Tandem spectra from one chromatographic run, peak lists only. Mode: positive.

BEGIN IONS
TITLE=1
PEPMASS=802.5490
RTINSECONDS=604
87.0443 20
157.1248 12
200.1245 12
667.7886 15
787.2369 10
799.2350 12
800.0315 13
800.5483 22
800.8955 64
802.5454 100
END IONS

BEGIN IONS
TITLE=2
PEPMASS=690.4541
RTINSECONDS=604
190.9053 13
667.1179 13
667.4613 69
667.7933 100
668.1250 37
668.4596 15
686.8090 47
687.1415 31
687.4771 38
687.8123 22
END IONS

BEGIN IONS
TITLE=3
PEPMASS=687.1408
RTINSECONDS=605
117.0886 11
447.2944 10
667.4590 53
667.7920 46
668.1214 25
668.4525 26
684.4914 15
684.7986 12
685.4351 82
687.1370 100
END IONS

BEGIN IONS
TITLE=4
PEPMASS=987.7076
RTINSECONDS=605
87.0434 15
447.2988 14
621.4186 17
679.4532 20
737.5076 20
795.5506 22
911.6364 13
985.2324 13
986.1826 40
987.7103 100
END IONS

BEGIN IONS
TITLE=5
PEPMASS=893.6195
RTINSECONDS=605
87.0416 9
99.0805 8
142.9457 7
555.2096 7
576.3782 7
872.6073 9
891.1456 15
891.5846 7
891.6507 28
893.6157 100
END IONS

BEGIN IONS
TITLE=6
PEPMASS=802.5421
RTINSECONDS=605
87.0438 28
117.0894 17
203.1083 9
226.9512 10
745.8466 8
787.2075 12
799.2294 9
800.5634 30
800.8711 25
802.5460 100
END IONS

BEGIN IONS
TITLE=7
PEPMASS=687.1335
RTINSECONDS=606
117.0885 11
667.4521 23
667.7817 26
668.1235 23
668.4589 10
684.4737 8
684.8231 8
685.1517 9
685.4377 59
687.1374 100
END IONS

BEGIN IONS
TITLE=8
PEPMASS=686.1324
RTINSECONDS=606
157.1022 15
247.8350 19
337.1064 18
667.4616 29
667.7846 54
668.1175 31
679.4518 14
683.4609 17
684.4553 17
686.1334 100
END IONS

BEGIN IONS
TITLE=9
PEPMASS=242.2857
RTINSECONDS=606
85.1004 4
106.9493 4
113.1331 6
179.9785 4
181.0171 3
203.1012 6
219.9338 3
242.2841 100
END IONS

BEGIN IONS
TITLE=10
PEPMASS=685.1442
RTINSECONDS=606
81.0294 26
117.0914 100
186.1217 82
247.1573 31
389.2467 32
667.4594 43
667.7886 52
668.1227 54
679.4503 28
683.4601 39
END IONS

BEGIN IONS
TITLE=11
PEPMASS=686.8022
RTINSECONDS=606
247.1556 5
305.8670 7
667.4606 17
667.7906 12
668.1306 11
668.4609 5
679.4725 6
684.4894 5
684.8150 7
686.8015 100
END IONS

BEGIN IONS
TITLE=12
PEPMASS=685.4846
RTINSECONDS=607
115.0757 54
117.0925 79
186.1233 100
215.1460 48
286.8561 45
325.2227 50
409.2721 63
642.9702 46
667.4596 61
667.7884 69
END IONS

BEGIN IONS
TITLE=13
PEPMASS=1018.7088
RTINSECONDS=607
117.0925 6
157.1251 7
989.6785 16
990.2090 8
1015.2092 8
1015.7089 9
1016.3099 5
1016.7516 13
1017.2067 8
1018.7043 100
END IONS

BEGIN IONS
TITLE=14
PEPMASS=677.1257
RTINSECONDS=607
81.0318 7
87.0444 8
247.8246 6
337.1070 53
365.1369 100
366.1398 20
495.2627 7
631.4089 7
675.4564 7
677.1219 20
END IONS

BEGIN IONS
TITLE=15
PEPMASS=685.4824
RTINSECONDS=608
117.0913 100
215.1392 83
233.1687 55
305.8714 60
306.2046 66
325.2193 61
503.3230 76
621.4158 57
667.4514 59
679.4650 75
END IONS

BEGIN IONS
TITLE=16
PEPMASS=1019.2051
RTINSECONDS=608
87.0446 9
989.6940 11
990.1912 12
1015.2100 8
1015.7371 7
1016.2206 13
1016.3260 7
1016.7390 14
1017.6924 63
1019.2059 100
END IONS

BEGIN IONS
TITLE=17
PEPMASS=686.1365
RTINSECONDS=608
117.0921 8
186.1242 11
344.9032 11
505.3301 7
667.4575 10
667.8010 7
668.1194 8
679.4707 9
684.4767 11
686.1301 100
END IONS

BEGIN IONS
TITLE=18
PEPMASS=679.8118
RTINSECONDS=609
175.1325 8
337.1052 33
338.1094 9
365.1384 100
366.1394 19
676.7935 24
677.1248 16
677.4085 28
677.4528 19
677.7862 9
END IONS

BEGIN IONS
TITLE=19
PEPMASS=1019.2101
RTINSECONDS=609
117.0926 5
679.4652 4
795.5346 4
1015.2213 4
1015.7237 8
1016.2296 17
1016.7275 15
1017.2260 13
1017.6898 43
1019.2110 100
END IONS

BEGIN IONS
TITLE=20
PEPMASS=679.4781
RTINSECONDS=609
244.1690 10
337.1067 44
338.1067 13
365.1370 100
366.1411 23
447.2895 8
676.7885 29
677.1246 41
677.4092 25
677.4538 29
END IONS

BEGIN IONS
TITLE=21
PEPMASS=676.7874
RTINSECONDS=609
247.8210 6
267.1769 6
337.1064 60
338.1075 12
365.1387 100
366.1401 21
389.2675 6
438.2960 6
496.3314 5
676.7915 27
END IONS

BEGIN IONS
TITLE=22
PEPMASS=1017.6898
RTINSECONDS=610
87.0447 15
99.0832 6
117.0904 8
157.1194 5
621.4141 7
912.6166 5
995.1820 6
1015.2172 26
1015.6953 19
1017.6902 100
END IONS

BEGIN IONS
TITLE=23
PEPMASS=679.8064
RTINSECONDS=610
117.0919 15
233.1790 8
247.8308 7
337.1029 44
365.1352 100
366.1384 26
676.7867 24
677.1242 39
677.4092 18
677.4543 23
END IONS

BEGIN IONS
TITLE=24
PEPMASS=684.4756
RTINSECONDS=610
81.0313 62
99.0788 63
117.0907 66
233.1753 58
447.2943 68
505.3365 77
563.3754 67
621.4113 74
679.4644 100
684.4709 60
END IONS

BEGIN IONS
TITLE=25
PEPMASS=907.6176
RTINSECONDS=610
115.0766 5
157.1254 4
322.2165 5
884.6221 8
885.1219 7
903.1282 5
903.6281 16
905.1326 18
905.6424 18
907.6204 100
END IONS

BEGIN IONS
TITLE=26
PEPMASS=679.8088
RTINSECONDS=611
117.0897 10
337.1054 52
338.1106 16
365.1360 100
366.1372 21
447.2913 12
676.7897 21
677.1198 25
677.4007 33
677.4550 21
END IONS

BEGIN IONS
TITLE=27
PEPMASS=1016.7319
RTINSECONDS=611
87.0425 57
621.4122 40
679.4618 30
737.5006 46
853.5867 27
911.6306 28
969.6736 32
995.1793 31
1015.2048 93
1016.7328 100
END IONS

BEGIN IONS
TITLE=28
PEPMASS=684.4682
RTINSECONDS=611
81.0320 57
87.0436 72
117.0917 69
244.1672 61
409.2638 58
447.2911 61
505.3344 66
621.4218 48
679.4650 100
684.4584 63
END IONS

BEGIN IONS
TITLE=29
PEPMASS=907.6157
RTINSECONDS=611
337.1048 7
676.8422 7
873.0752 8
884.6094 10
903.1143 9
903.6147 10
904.6076 7
905.1336 25
905.6492 31
907.6146 100
END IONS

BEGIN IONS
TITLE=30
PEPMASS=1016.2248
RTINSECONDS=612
87.0446 44
117.0917 25
505.3324 22
563.3681 19
679.4684 18
737.5029 29
795.5488 23
994.6855 20
1014.2499 24
1016.2311 100
END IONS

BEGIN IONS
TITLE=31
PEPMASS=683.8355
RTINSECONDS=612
117.0910 96
186.1232 68
233.1746 56
366.1407 57
389.2522 81
409.2681 76
447.2979 57
467.3088 69
621.4150 61
679.4661 100
END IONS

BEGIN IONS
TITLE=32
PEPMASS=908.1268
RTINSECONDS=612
157.1197 8
337.1096 7
855.5964 5
863.5694 6
885.6722 5
904.6286 15
905.1401 18
905.6459 24
906.1342 15
908.1207 100
END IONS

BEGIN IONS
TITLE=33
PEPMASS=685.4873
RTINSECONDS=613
117.0912 88
175.1334 49
233.1763 48
306.2074 50
389.2509 52
447.2947 59
563.3747 50
621.4205 49
679.4635 58
685.4880 100
END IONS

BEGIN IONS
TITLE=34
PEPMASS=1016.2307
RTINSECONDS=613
87.0440 40
117.0903 24
447.2930 34
505.3364 23
563.3780 23
621.4147 21
795.5555 21
853.5915 28
995.1760 26
1016.2244 100
END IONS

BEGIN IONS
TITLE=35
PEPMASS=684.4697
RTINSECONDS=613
117.0919 100
186.1244 65
267.1771 77
305.8738 72
389.2526 57
409.2678 78
447.2959 76
505.3382 80
621.4186 94
679.4649 70
END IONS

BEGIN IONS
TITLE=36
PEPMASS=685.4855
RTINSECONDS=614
87.0439 58
117.0920 73
247.8303 48
305.8702 52
389.2504 52
409.2663 51
563.3790 56
621.4191 63
679.4628 100
685.4850 95
END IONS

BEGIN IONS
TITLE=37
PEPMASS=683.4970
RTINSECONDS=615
81.0303 71
117.0918 100
186.1245 72
247.8311 75
325.2194 72
409.2704 80
447.2943 84
467.3125 75
621.4173 76
679.4661 92
END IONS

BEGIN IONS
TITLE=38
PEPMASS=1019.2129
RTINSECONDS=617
621.4210 2
737.5060 3
795.5435 2
1015.2049 3
1015.7073 3
1016.2261 8
1016.7358 11
1017.2401 7
1017.6874 16
1019.2106 100
END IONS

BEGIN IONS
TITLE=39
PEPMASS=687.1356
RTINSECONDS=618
117.0908 2
247.8305 3
267.1764 4
325.2189 2
447.2926 2
505.3306 2
679.4615 3
685.1487 5
685.4341 62
687.1356 100
END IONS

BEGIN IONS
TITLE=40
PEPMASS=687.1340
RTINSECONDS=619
99.0796 3
117.0906 2
247.8292 2
267.1793 2
389.2506 2
621.4184 2
679.4622 3
685.1481 5
685.4349 38
687.1368 100
END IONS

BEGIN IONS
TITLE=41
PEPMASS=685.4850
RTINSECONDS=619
117.0900 78
267.1760 66
389.2480 55
447.2935 67
467.3091 66
505.3344 84
563.3763 63
621.4186 93
679.4607 100
680.4636 56
END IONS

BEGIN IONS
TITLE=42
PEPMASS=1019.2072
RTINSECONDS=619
87.0430 2
621.4105 3
679.4578 2
737.4950 2
795.5422 2
1016.2283 10
1016.7322 11
1017.2282 9
1017.6807 10
1019.2090 100
END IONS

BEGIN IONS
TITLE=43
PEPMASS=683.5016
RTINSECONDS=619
117.0915 100
247.8306 63
389.2490 83
438.2872 73
447.2928 94
563.3768 61
621.4179 89
663.4558 83
679.4626 88
680.4661 63
END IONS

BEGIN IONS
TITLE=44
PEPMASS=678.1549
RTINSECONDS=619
117.0902 29
175.1340 21
215.1464 17
247.8283 24
267.1774 23
337.1041 45
365.1342 100
366.1409 19
438.2869 21
663.4482 24
END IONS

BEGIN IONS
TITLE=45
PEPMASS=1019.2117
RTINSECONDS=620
621.4238 2
679.4607 2
795.5379 3
853.5848 2
1015.2064 2
1016.2311 10
1016.7352 9
1017.2302 7
1017.6925 8
1019.2124 100
END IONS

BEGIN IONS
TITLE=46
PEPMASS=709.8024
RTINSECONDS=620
365.1344 82
366.1384 25
686.8055 93
687.1382 100
687.4774 53
687.8019 27
688.1439 21
706.1474 41
706.4844 63
706.8192 42
END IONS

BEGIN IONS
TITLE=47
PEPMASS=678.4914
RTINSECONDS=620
117.0899 21
267.1775 18
305.8730 15
337.1039 34
365.1355 100
380.2457 15
409.2676 24
447.2921 18
467.3086 20
663.4534 19
END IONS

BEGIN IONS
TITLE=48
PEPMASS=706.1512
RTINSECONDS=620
81.0295 9
365.1369 100
366.1390 10
686.8032 48
687.1359 52
687.4730 41
687.8047 20
704.1653 10
704.4426 7
706.1496 73
END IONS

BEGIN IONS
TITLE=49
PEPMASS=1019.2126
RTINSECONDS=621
621.4179 1
679.4563 2
737.5023 2
795.5488 2
1015.7075 3
1016.2322 14
1016.7343 13
1017.2335 9
1017.6887 7
1019.2114 100
END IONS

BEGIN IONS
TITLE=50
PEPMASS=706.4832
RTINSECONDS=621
117.0915 9
337.1045 15
365.1347 94
366.1346 10
686.8046 61
687.1325 100
687.4784 52
704.4735 14
704.8225 10
706.4859 77
END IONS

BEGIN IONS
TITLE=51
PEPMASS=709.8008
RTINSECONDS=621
365.1371 77
366.1387 22
686.8060 59
687.1348 100
687.4760 46
687.8041 19
706.1393 54
706.4791 51
706.8268 42
707.1545 19
END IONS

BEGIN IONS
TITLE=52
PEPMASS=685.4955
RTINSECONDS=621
99.0810 83
117.0914 74
186.1242 59
267.1791 63
305.8734 55
438.2881 60
447.2917 73
563.3795 68
621.4228 64
679.4670 100
END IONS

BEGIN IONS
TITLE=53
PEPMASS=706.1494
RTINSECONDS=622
365.1380 69
366.1359 13
686.8036 36
687.1349 37
687.4713 37
687.7988 10
703.8391 7
704.1575 11
704.4838 11
706.1509 100
END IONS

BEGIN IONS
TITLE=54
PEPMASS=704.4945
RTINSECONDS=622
87.0428 13
325.2180 8
337.1069 12
365.1363 100
366.1392 14
686.8026 26
687.1378 23
701.4846 8
702.1326 9
702.5059 8
END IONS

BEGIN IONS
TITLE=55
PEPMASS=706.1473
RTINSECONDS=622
117.0916 13
365.1364 59
366.1393 17
686.8037 27
687.1431 33
687.4843 19
703.8259 9
704.1580 13
704.4780 16
706.1492 100
END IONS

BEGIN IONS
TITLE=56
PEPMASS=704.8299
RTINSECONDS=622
87.0434 11
331.2167 11
365.1358 100
366.1395 16
387.2371 10
389.2468 11
447.2963 12
686.8008 44
687.1419 32
687.4658 22
END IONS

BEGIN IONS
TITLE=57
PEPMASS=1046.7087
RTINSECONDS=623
87.0410 15
976.3655 11
1018.7238 25
1019.2037 14
1019.7158 13
1024.1906 15
1044.2310 25
1044.3024 11
1044.7286 41
1046.7123 100
END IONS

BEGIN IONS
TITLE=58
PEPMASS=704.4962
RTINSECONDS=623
81.0297 18
87.0429 40
117.0894 25
186.1243 16
267.1788 17
365.1375 100
366.1436 34
686.8005 33
687.1414 27
704.4877 40
END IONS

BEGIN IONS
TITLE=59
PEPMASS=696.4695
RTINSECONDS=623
87.0442 20
115.0748 11
296.1942 9
305.8755 9
329.1947 13
692.7978 19
693.1244 14
694.4818 9
694.8229 14
696.4780 100
END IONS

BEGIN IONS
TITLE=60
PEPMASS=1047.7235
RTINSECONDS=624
87.0442 14
175.1293 7
1019.2048 7
1019.7064 6
1024.7047 7
1044.2317 8
1044.7383 27
1045.2543 12
1045.7573 11
1047.7207 100
END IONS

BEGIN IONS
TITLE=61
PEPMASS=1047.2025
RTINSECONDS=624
87.0472 7
1018.7098 12
1019.2071 10
1023.6891 6
1024.2000 17
1044.2312 24
1044.6451 7
1044.7362 26
1045.2239 21
1047.2074 100
END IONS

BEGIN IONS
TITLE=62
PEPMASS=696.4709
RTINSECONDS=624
87.0424 6
115.0734 7
117.0926 11
175.1352 7
215.1577 7
226.9453 7
233.1749 7
467.3118 7
694.4696 9
696.4697 100
END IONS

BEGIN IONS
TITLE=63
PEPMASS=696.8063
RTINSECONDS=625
87.0439 77
117.0926 34
295.8538 23
337.0986 40
379.2373 34
389.2520 28
409.2650 22
525.3452 23
559.5237 62
696.8046 100
END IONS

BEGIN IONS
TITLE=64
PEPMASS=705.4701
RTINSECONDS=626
87.0437 24
175.1334 7
203.1244 7
233.1749 7
325.2152 8
365.1345 30
621.4190 7
679.4664 7
703.8168 10
705.4694 100
END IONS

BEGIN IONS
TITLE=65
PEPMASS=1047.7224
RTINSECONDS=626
87.0448 10
117.0931 3
1019.2043 4
1023.6952 7
1024.1986 3
1044.2301 14
1044.7313 18
1045.2368 18
1045.7473 9
1047.7151 100
END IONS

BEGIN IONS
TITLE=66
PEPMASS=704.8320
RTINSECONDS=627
81.0312 39
87.0436 50
203.1288 30
215.1466 31
365.1352 100
389.2554 31
621.4158 32
679.4607 32
702.4952 34
704.8318 60
END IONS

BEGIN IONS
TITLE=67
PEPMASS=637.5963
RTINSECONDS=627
87.0448 4
101.0713 100
102.0753 6
230.9757 4
282.2809 10
299.3028 4
325.1940 5
337.1076 9
537.5261 7
634.4072 4
END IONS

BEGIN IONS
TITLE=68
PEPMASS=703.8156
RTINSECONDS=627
87.0443 67
175.1313 63
325.2189 48
365.1372 100
389.2501 48
447.2907 48
563.3812 54
621.4109 49
679.4601 52
703.8143 97
END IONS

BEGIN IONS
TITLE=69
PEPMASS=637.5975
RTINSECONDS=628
101.0716 100
102.0710 5
282.2776 12
299.3047 4
311.2960 4
365.1566 4
537.5308 10
538.5426 5
634.4508 4
END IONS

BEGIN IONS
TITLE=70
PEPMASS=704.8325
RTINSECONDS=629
81.0306 39
87.0433 58
175.1329 40
365.1341 62
389.2526 40
409.2707 37
438.2765 35
447.2943 34
679.4572 54
704.8320 100
END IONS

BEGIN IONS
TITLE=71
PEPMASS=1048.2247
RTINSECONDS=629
175.1318 5
1024.7169 6
1044.2325 12
1044.7234 19
1045.2477 14
1045.7515 19
1046.2456 10
1046.5874 4
1046.7037 67
1048.2261 100
END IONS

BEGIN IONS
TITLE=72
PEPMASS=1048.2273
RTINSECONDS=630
737.4879 2
969.6489 3
1023.6864 4
1044.2250 8
1044.7271 13
1045.2404 9
1045.7461 10
1046.2504 8
1046.7018 43
1048.2269 100
END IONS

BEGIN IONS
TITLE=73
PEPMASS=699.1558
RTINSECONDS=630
81.0319 62
117.0890 74
267.1741 67
438.2922 72
447.2908 69
467.3085 89
679.4577 76
696.1334 66
696.4698 100
696.7955 89
END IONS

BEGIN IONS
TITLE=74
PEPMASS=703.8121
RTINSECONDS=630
81.0306 62
117.0909 89
175.1321 78
267.1761 72
305.8690 64
365.1351 100
438.2876 64
447.2914 63
505.3294 62
679.4575 60
END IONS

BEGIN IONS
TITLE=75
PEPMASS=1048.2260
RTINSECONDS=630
621.4170 2
737.5011 4
853.5837 3
1044.2144 5
1044.7224 6
1045.2358 11
1045.7446 13
1046.2423 6
1046.6947 33
1048.2249 100
END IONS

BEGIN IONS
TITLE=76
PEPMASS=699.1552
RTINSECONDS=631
87.0434 70
117.0910 84
247.8285 59
267.1762 63
380.2477 66
389.2480 61
438.2842 82
447.2912 100
679.4551 60
696.1273 62
END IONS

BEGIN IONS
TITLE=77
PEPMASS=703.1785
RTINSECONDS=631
81.0309 88
117.0890 100
247.8305 84
365.1326 83
380.2458 82
389.2492 81
447.2889 86
505.3376 100
621.4158 96
679.4573 92
END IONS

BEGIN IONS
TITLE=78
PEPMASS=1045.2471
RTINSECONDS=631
87.0428 25
621.4178 30
679.4496 29
737.4979 25
795.5371 21
853.5826 28
911.6356 25
1023.7025 22
1027.7208 20
1045.2506 100
END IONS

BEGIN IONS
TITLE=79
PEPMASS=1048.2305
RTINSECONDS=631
87.0442 4
679.4650 2
1024.1991 2
1044.2188 4
1044.7296 9
1045.2482 15
1045.7546 17
1046.2521 11
1046.7108 24
1048.2268 100
END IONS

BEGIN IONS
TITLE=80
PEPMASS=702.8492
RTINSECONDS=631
117.0907 100
305.8736 93
325.2189 66
365.1349 63
447.2914 82
467.3069 76
505.3329 90
563.3761 69
679.4652 82
699.4731 65
END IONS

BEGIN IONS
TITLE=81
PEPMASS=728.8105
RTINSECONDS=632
685.4337 88
686.4399 36
687.4487 13
706.1519 100
706.4853 84
706.8188 47
707.1533 13
725.1522 15
725.4902 21
725.8204 12
END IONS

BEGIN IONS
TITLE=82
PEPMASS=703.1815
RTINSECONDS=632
117.0915 96
389.2514 77
409.2712 61
438.2892 80
447.2964 100
496.3319 88
505.3365 84
563.3781 62
621.4204 93
679.4630 90
END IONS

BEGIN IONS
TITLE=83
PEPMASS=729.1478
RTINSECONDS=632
685.4359 51
686.4395 38
706.1509 60
706.4849 100
706.8185 47
707.1473 24
707.4882 10
725.5088 10
725.8253 11
727.4782 32
END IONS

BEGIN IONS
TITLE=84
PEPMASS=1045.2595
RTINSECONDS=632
87.0429 32
117.0910 25
157.1217 24
621.4227 35
679.4660 38
795.5468 26
853.5847 53
911.6379 31
969.6810 24
1045.2490 100
END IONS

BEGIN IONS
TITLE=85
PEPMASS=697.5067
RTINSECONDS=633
87.0429 88
117.0916 74
175.1337 100
215.1474 69
247.8302 96
267.1779 94
273.1900 71
438.2926 89
447.2950 70
679.4606 83
END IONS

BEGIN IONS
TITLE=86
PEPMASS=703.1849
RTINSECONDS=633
99.0809 100
117.0910 98
186.1245 71
305.8749 75
325.2206 100
409.2687 74
438.2902 67
447.2953 88
563.3812 78
679.4655 94
END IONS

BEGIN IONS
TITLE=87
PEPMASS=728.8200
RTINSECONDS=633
685.4392 79
686.4442 56
705.8076 11
706.1517 87
706.4854 100
706.8249 83
707.1617 53
725.1549 19
725.4933 20
725.8287 14
END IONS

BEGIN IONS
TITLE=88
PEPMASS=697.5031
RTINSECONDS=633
81.0310 77
117.0932 100
247.8291 90
389.2517 77
409.2669 76
467.3105 91
496.8372 58
505.3329 58
563.3800 69
621.4219 74
END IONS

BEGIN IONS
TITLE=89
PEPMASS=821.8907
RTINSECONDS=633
87.0452 8
685.4301 13
706.1492 7
706.4914 11
706.8257 10
802.1867 10
818.2556 7
819.9204 10
820.2380 27
821.8836 100
END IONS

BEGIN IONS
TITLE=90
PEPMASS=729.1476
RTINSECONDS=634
685.4405 55
686.4493 26
706.1561 55
706.4900 100
706.8236 52
707.1537 31
707.4838 16
725.4919 21
725.8265 22
727.4739 31
END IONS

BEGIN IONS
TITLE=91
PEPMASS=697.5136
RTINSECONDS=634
117.0916 100
247.8318 86
267.1796 73
389.2525 69
438.2879 91
438.7924 72
447.2968 64
496.3309 90
505.3392 73
525.3511 81
END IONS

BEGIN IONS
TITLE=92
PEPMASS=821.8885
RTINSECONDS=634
87.0424 12
706.1378 8
706.5096 9
707.1650 15
707.4634 10
802.8889 13
819.5742 11
819.9151 14
820.2339 51
821.8880 100
END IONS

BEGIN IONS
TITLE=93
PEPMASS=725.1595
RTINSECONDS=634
685.4343 80
686.4409 34
705.4888 13
706.1552 100
706.4852 92
706.8214 39
707.5019 14
721.4989 16
723.1805 18
725.1624 44
END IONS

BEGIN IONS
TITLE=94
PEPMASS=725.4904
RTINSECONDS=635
685.4332 99
686.4410 39
706.1508 100
706.4827 74
706.8270 52
707.1485 36
723.1664 12
723.5095 19
723.8310 17
725.4898 71
END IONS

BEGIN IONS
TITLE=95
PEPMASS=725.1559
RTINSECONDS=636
267.1762 9
685.4313 65
686.4396 37
706.1484 100
706.4807 89
706.8100 38
722.5080 11
723.1800 9
723.4953 15
725.1531 69
END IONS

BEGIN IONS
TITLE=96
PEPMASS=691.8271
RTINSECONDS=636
108.0876 51
166.1242 51
175.1293 57
215.1477 36
233.1736 41
273.1870 39
427.2951 33
559.5128 60
563.3899 29
689.4424 100
END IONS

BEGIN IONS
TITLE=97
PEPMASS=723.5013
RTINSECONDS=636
87.0439 32
233.1766 14
685.4365 100
686.4407 42
706.1483 41
706.4839 47
706.8167 19
720.4916 14
721.4962 36
723.4923 21
END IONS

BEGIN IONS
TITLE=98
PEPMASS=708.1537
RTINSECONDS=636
705.4711 3
705.8000 3
706.1481 86
706.4833 100
END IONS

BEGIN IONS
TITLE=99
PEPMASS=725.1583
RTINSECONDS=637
87.0433 24
685.4395 71
686.4375 22
706.1530 73
706.4868 73
706.8241 47
707.1659 14
723.1626 15
723.4959 25
725.1555 100
END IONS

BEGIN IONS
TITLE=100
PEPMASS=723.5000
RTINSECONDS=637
87.0456 33
117.0931 13
337.1054 14
685.4338 100
686.4469 34
706.1530 74
706.4677 20
721.1633 19
721.5074 39
723.5061 39
END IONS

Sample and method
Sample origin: Homo sapiens
Acquired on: maXis
Preparation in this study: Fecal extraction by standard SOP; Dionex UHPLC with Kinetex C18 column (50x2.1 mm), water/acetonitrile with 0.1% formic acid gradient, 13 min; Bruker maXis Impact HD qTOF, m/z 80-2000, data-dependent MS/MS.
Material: feces
Dataset: Danone fermentation study
Tags: fecal, fermentation, fermented foods
